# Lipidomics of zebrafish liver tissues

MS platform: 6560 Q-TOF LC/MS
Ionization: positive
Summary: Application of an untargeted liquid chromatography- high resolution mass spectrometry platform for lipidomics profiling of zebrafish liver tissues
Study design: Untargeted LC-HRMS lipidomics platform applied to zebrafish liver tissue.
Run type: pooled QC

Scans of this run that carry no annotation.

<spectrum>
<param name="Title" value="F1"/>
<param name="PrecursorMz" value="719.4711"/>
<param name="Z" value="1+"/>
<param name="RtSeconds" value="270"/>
<mz>83.0857 174.1295 263.2351 307.2616 309.2788 342.0231 411.3409 561.3763 561.8888 703.5116 719.4707</mz>
<abundance>1 2 1 1 2 2 2 3 2 1 100</abundance>
</spectrum>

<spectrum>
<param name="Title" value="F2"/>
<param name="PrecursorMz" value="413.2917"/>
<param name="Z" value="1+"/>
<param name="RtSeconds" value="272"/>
<mz>173.1334 245.2260 295.1921 301.1401 302.1411</mz>
<abundance>25 19 41 100 19</abundance>
</spectrum>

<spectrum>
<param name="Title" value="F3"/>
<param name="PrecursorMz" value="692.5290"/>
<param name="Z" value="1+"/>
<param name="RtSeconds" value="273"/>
<mz>69.0705 73.0281 89.0597 177.1084 199.1335 283.2633 284.2664 692.5316</mz>
<abundance>4 4 10 8 73 100 10 21</abundance>
</spectrum>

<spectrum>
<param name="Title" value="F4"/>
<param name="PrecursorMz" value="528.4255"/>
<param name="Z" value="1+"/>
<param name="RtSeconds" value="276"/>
<mz>71.0841 80.0537 89.0581 95.0844 109.0999 229.1426 255.1565 313.2705 339.2882 493.3879 494.3895</mz>
<abundance>5 8 11 12 8 68 8 4 61 100 11</abundance>
</spectrum>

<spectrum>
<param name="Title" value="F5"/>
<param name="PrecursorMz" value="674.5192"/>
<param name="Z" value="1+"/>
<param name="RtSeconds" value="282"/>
<mz>101.0599 199.1330 309.2790 310.2819 674.5141</mz>
<abundance>4 59 100 9 5</abundance>
</spectrum>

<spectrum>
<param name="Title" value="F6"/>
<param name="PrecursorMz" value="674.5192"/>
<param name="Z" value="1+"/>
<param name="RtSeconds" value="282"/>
<mz>199.1320 200.1348 225.1487 227.1256 233.1520 243.1653 283.2599 309.2791 310.2834 315.2301 397.2672 470.3896 574.4003 674.5208</mz>
<abundance>33 3 2 7 4 3 3 53 7 3 5 4 3 100</abundance>
</spectrum>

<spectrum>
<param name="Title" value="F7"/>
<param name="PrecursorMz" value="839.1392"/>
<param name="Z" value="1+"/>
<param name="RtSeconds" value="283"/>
<mz>60.0537 101.0960 115.0733 115.1142 117.0912 173.1538 175.1320 176.1353 199.1294 231.1944 347.2770 368.2667 482.3785 820.5395 827.2963 830.1251 830.8268 839.1360</mz>
<abundance>4 6 6 4 6 3 5 4 5 13 6 5 5 3 4 6 3 100</abundance>
</spectrum>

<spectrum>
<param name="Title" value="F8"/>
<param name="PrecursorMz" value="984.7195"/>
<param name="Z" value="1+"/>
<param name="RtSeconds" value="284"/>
<mz>95.0824 133.0870 199.1329 311.2951 355.3208 397.3300 485.2146 487.3939 690.4373 765.8172 899.4442 984.7192</mz>
<abundance>2 1 11 13 1 3 1 2 1 2 1 100</abundance>
</spectrum>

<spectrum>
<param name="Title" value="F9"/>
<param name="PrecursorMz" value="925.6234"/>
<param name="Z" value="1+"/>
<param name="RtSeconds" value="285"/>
<mz>101.0958 173.1510 175.1320 227.0820 251.1863 273.1431 378.2812 424.3241 482.3625 637.3826 655.7344 848.4818 866.1938 866.3041 876.5881 917.6776 925.6223</mz>
<abundance>1 4 2 2 1 2 3 1 1 1 1 1 3 1 2 1 100</abundance>
</spectrum>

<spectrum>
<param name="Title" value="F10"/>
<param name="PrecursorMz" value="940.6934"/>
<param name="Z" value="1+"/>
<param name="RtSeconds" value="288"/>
<mz>67.0527 117.0895 133.0867 137.0942 199.1331 200.1376 311.2936 312.2975 809.4863 940.6918</mz>
<abundance>3 6 4 5 62 5 81 6 5 100</abundance>
</spectrum>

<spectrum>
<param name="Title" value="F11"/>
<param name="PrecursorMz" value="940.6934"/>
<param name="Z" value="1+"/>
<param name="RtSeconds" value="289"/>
<mz>89.0587 177.1156 199.1338 311.2946 312.2985 355.3174 940.6931</mz>
<abundance>1 1 11 10 1 1 100</abundance>
</spectrum>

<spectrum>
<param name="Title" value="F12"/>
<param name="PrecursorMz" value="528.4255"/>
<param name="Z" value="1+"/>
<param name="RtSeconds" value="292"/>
<mz>79.0556 83.0851 89.0579 109.1011 115.0764 229.1430 255.1591 339.2868 340.3059 493.3894 494.3900 501.3533 511.3841</mz>
<abundance>8 4 9 16 6 55 11 24 14 100 5 4 10</abundance>
</spectrum>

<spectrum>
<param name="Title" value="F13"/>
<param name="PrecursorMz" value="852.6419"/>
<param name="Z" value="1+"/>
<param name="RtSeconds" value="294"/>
<mz>199.1326 311.2944 312.2979 852.6394</mz>
<abundance>69 88 5 100</abundance>
</spectrum>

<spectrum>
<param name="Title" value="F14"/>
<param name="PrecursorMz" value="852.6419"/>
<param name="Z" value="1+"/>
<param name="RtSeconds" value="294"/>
<mz>89.0596 137.0936 199.1332 219.1005 311.2931 312.2991 852.6399</mz>
<abundance>1 2 15 1 11 1 100</abundance>
</spectrum>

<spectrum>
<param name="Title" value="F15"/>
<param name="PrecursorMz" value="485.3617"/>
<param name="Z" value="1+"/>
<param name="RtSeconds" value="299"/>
<mz>149.0980 185.0374 274.2720 368.4208 457.3777 485.3581</mz>
<abundance>22 8 8 3 9 100</abundance>
</spectrum>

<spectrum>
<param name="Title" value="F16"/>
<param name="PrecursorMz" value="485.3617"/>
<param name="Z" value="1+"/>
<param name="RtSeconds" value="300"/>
<mz>82.0726 125.0001 283.1731 468.3637 485.3588</mz>
<abundance>7 10 8 3 100</abundance>
</spectrum>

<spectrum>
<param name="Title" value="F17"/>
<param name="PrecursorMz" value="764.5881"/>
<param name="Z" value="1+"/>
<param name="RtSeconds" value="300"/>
<mz>199.1327 311.2941 356.0668 764.5858</mz>
<abundance>100 88 4 48</abundance>
</spectrum>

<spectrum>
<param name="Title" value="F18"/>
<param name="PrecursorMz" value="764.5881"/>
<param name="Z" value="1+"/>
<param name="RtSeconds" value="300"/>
<mz>117.0906 199.1325 244.9658 311.2953 312.2973 336.3269 393.2930 435.2704 453.3385 465.2790 730.1381 764.5880</mz>
<abundance>1 21 1 21 2 1 1 1 1 2 1 100</abundance>
</spectrum>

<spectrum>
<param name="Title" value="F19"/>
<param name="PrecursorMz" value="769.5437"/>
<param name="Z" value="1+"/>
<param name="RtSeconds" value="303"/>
<mz>89.0601 105.0676 133.0984 279.1288 291.2163 339.3258 343.3154 343.3764 381.2321 471.4024 514.3501 586.4387 687.4808 735.5383 753.5818 769.5433</mz>
<abundance>6 2 6 2 7 18 1 2 2 1 2 2 1 2 2 100</abundance>
</spectrum>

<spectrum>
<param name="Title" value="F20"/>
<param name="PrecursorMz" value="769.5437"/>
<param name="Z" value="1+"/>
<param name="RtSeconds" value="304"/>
<mz>221.1353 313.3093 339.3227 414.8395 449.3553 487.2435 498.9332 569.4777 582.4852 630.3688 684.3738 709.4618 721.5771 737.5467 753.5608 769.5439</mz>
<abundance>5 4 18 8 6 9 11 4 10 4 3 3 3 3 13 100</abundance>
</spectrum>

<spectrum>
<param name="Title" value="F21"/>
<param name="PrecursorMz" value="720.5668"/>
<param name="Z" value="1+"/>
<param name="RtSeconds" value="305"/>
<mz>67.0539 199.1333 311.2938 312.3001 720.5625</mz>
<abundance>5 94 100 5 29</abundance>
</spectrum>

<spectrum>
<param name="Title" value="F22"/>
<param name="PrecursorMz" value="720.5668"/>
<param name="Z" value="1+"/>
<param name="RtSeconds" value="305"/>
<mz>199.1331 289.2496 309.3405 311.2931 312.2965 329.2424 355.1264 449.2235 491.3737 547.3517 589.0628 609.4250 720.5608</mz>
<abundance>27 3 2 21 1 2 1 4 1 2 2 1 100</abundance>
</spectrum>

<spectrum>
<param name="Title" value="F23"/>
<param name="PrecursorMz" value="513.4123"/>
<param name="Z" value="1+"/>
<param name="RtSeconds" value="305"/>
<mz>89.0614 109.1004 123.0789 413.4104 453.3515 495.4050 513.4119</mz>
<abundance>7 2 4 2 2 4 100</abundance>
</spectrum>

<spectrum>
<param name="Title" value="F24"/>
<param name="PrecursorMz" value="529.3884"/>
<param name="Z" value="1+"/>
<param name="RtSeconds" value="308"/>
<mz>109.1012 209.1162 229.1412 341.3050 386.3545 493.4439 494.3828 495.4029 497.0448 512.3988 529.3867</mz>
<abundance>8 10 26 25 2 3 2 40 2 5 100</abundance>
</spectrum>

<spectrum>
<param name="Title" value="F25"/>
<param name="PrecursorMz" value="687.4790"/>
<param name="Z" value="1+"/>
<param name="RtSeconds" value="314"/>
<mz>80.9489 81.0688 105.0683 108.0882 119.0845 147.0656 195.0968 301.2104 403.2449 412.3405 489.3488 509.3031 511.3936 515.3702 519.2427 535.4389 669.3716 687.4807</mz>
<abundance>5 4 3 3 7 5 4 3 5 3 4 9 8 11 4 3 3 100</abundance>
</spectrum>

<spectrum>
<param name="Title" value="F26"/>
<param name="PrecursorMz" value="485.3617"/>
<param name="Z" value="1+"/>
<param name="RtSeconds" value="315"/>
<mz>93.0686 133.0840 229.0771 271.2411 327.2326 328.2012 367.3521 425.3387 485.3594</mz>
<abundance>10 2 5 8 3 2 4 6 100</abundance>
</spectrum>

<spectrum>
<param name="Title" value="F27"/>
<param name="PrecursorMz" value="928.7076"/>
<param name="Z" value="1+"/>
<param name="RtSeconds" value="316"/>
<mz>95.0854 123.1144 133.0832 287.2301 305.2429 307.2628 314.2533 321.2369 394.2945 420.2649 431.0609 441.2967 446.1176 526.3792 755.4964 893.6716 911.1286 928.7089</mz>
<abundance>14 7 11 4 7 31 5 10 4 4 14 7 3 3 4 7 3 100</abundance>
</spectrum>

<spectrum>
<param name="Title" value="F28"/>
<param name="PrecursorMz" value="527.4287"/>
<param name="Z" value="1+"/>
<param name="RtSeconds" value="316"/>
<mz>89.0580 93.0687 107.0489 134.1034 162.1349 192.1847 222.1983 228.2365 240.2350 242.1251 281.2118 327.2068 334.2799 370.7354 509.4027 510.4361 511.3829 527.4265</mz>
<abundance>22 33 20 8 8 7 10 10 26 7 26 15 8 7 13 20 8 100</abundance>
</spectrum>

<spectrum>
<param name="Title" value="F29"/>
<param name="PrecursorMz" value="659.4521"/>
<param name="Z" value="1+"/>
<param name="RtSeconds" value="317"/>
<mz>264.2401 289.2513 383.2454 403.2307 521.9163 522.3865 583.1017 659.4531</mz>
<abundance>10 5 4 3 6 11 8 100</abundance>
</spectrum>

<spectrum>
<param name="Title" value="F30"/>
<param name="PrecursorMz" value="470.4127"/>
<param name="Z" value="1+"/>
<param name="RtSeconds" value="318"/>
<mz>111.0772 150.0376 214.1812 254.2428 270.2415 283.1741</mz>
<abundance>6 9 13 8 100 18</abundance>
</spectrum>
